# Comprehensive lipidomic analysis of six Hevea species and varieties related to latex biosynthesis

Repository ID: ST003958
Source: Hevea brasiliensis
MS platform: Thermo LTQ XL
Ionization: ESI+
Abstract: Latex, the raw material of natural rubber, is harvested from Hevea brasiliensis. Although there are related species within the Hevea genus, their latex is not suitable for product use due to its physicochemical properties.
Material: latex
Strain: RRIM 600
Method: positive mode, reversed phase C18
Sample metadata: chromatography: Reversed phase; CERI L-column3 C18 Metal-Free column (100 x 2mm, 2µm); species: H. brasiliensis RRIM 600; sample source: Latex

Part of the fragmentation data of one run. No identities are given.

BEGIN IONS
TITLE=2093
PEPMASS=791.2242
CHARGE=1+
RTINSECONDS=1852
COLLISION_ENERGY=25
791.2250 100
121.0276 66
213.0545 55
789.2108 32
740.7606 18
546.2387 18
344.2697 16
452.8518 16
235.2019 16
465.3296 16
612.0098 14
612.7778 14
END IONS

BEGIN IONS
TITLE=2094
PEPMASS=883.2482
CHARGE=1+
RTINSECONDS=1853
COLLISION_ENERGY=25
883.2457 100
121.0276 88
213.0530 77
697.1768 47
197.9653 37
337.2032 31
392.9425 29
221.0068 27
832.6046 27
156.9988 24
841.2448 24
END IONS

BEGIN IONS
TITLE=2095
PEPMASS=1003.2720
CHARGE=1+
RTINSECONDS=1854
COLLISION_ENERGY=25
985.2626 100
409.1062 39
121.0278 29
663.9949 21
670.7360 19
276.2187 17
480.4406 17
228.8956 17
189.0406 15
END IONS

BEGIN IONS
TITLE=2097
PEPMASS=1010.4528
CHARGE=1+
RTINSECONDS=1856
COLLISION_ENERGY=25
660.2567 100
205.9472 94
183.1879 90
101.0073 88
499.8270 86
124.1388 85
198.1576 79
END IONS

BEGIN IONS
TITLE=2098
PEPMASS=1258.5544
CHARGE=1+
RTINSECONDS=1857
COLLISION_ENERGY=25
1129.8752 100
1106.6522 84
967.1436 72
388.3755 71
195.1345 68
408.1557 68
414.2256 67
377.2726 64
1163.6229 64
441.4678 64
685.6284 62
157.8038 61
228.9960 61
192.8152 57
179.2169 52
END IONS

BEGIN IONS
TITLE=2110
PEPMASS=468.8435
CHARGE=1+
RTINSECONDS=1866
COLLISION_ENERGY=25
468.8450 100
336.8020 45
400.7014 32
351.7964 26
401.3856 26
180.1511 25
106.0577 25
134.0029 24
166.0981 24
121.0725 23
378.8508 23
328.2649 23
280.8663 22
235.0850 21
105.0055 20
END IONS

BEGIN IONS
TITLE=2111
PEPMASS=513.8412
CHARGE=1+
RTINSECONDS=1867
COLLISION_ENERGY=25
426.7889 100
260.1781 98
268.2567 94
174.0694 91
345.4066 91
155.9805 90
225.1899 88
405.0045 84
198.2114 82
154.1829 80
122.0242 74
END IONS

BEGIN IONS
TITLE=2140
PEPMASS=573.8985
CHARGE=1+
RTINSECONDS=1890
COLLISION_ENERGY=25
362.3299 100
471.2416 99
104.0289 96
356.3672 93
302.0382 89
154.8761 87
365.8975 83
127.1171 80
315.8299 79
208.8343 78
438.1228 76
411.2435 75
END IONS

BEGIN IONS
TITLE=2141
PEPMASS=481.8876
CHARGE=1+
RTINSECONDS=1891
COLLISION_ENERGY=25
423.8464 100
126.9478 63
302.3581 60
194.1825 53
289.3259 51
360.7797 51
226.7811 49
END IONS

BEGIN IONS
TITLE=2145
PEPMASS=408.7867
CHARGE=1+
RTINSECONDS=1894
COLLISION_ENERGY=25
378.0957 100
136.9640 86
318.1483 80
241.3042 77
195.1422 76
345.9553 74
240.9153 70
198.7857 63
251.9585 62
251.9722 59
END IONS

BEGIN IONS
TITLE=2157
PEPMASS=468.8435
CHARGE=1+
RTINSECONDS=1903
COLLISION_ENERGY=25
387.1125 100
280.7238 86
127.8930 84
103.7096 83
151.4584 82
END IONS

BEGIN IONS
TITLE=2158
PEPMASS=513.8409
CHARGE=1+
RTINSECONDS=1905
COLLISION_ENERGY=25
491.8515 100
430.0863 98
181.2083 96
242.7630 95
120.9714 94
116.0762 93
204.0252 91
388.1341 85
END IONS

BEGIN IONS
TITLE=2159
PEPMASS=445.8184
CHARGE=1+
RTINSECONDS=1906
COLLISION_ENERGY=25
409.3926 100
422.8045 92
127.8496 65
101.9775 62
183.0810 60
303.0709 60
406.2053 58
224.8470 57
104.9739 54
123.9560 52
END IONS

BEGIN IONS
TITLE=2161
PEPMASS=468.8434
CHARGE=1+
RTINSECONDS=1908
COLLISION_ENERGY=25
239.8484 100
330.0177 99
324.2686 97
124.1274 95
287.2809 94
459.9491 93
168.9399 90
422.6639 88
302.9530 81
128.0463 79
END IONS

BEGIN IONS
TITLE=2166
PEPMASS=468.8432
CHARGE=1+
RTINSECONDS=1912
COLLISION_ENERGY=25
242.0717 100
408.7757 95
326.6900 90
271.1514 83
394.2361 79
227.8133 77
278.0131 76
418.0732 72
301.9783 70
END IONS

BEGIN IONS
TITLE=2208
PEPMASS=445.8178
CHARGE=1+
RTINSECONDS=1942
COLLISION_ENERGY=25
172.0793 100
126.9410 92
439.4445 86
206.8819 79
192.0292 77
END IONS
